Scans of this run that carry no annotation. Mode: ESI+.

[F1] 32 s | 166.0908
  91.0515 <5>
  93.0682 <5>
  103.0536 <79>
  104.0555 <6>
  120.0820 <100>
  121.0843 <12>

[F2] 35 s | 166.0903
  91.0526 <6>
  93.0670 <4>
  103.0529 <73>
  104.0565 <7>
  120.0808 <100>
  121.0846 <11>

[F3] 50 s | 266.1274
  98.0604 <11>
  123.0422 <9>
  128.0685 <14>
  134.0340 <9>
  136.0649 <13>
  145.0268 <10>
  149.0590 <10>
  212.0894 <9>
  230.1036 <45>
  248.1139 <100>

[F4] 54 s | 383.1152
  98.9715 <8>
  134.0254 <9>
  140.0224 <12>
  146.0603 <24>
  159.0034 <8>
  188.0729 <43>
  191.0436 <15>
  200.0463 <21>
  203.0549 <100>
  205.0974 <9>

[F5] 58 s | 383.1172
  115.0381 <7>
  132.0807 <9>
  144.0822 <40>
  146.0611 <57>
  159.0028 <7>
  188.0716 <63>
  200.0461 <8>
  203.0539 <100>
  204.0596 <19>
  274.7819 <7>

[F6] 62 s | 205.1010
  115.0530 <14>
  118.0653 <100>
  130.0641 <7>
  132.0812 <20>
  142.0668 <8>
  143.0730 <36>
  144.0814 <34>
  146.0604 <42>
  159.0926 <7>
  170.0646 <9>

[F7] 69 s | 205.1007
  115.0542 <15>
  117.0598 <11>
  118.0640 <100>
  130.0637 <14>
  132.0804 <22>
  142.0650 <14>
  143.0725 <40>
  144.0796 <27>
  146.0599 <51>
  170.0613 <10>

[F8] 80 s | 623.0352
  269.9447 <19>
  289.9492 <17>
  393.9736 <30>
  415.9715 <22>
  455.9851 <19>
  475.9925 <18>
  477.9941 <43>
  540.0037 <100>
  558.0134 <43>
  623.0319 <69>

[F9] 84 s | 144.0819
  91.0516 <28>
  115.0525 <100>
  116.0603 <27>
  117.0630 <47>
  118.0641 <20>
  127.0518 <20>
  128.0565 <25>
  129.0535 <19>
  134.0565 <10>
  144.0793 <93>

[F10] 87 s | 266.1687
  112.1120 <22>
  113.1149 <3>
  117.0306 <5>
  123.0444 <100>
  124.0465 <7>
  129.1392 <6>
  145.0297 <10>
  165.0658 <3>
  177.0566 <7>
  222.1162 <29>

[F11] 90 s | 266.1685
  112.1105 <14>
  117.0340 <12>
  123.0449 <100>
  124.0457 <7>
  135.0422 <4>
  145.0284 <30>
  149.0560 <7>
  165.0529 <5>
  177.0566 <20>
  222.1127 <24>

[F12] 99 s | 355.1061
  117.0357 <7>
  135.0437 <17>
  145.0311 <12>
  163.0414 <100>
  164.0426 <8>
  177.0598 <5>
  283.0643 <3>

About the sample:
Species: Solanum lycopersicum
Mass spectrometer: micrOTOF-Q II
Sample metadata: extract: ethyl acetate:methanol:water 2:2:1; material: fruit
Title: 3D Nightshades MTQ
Accession: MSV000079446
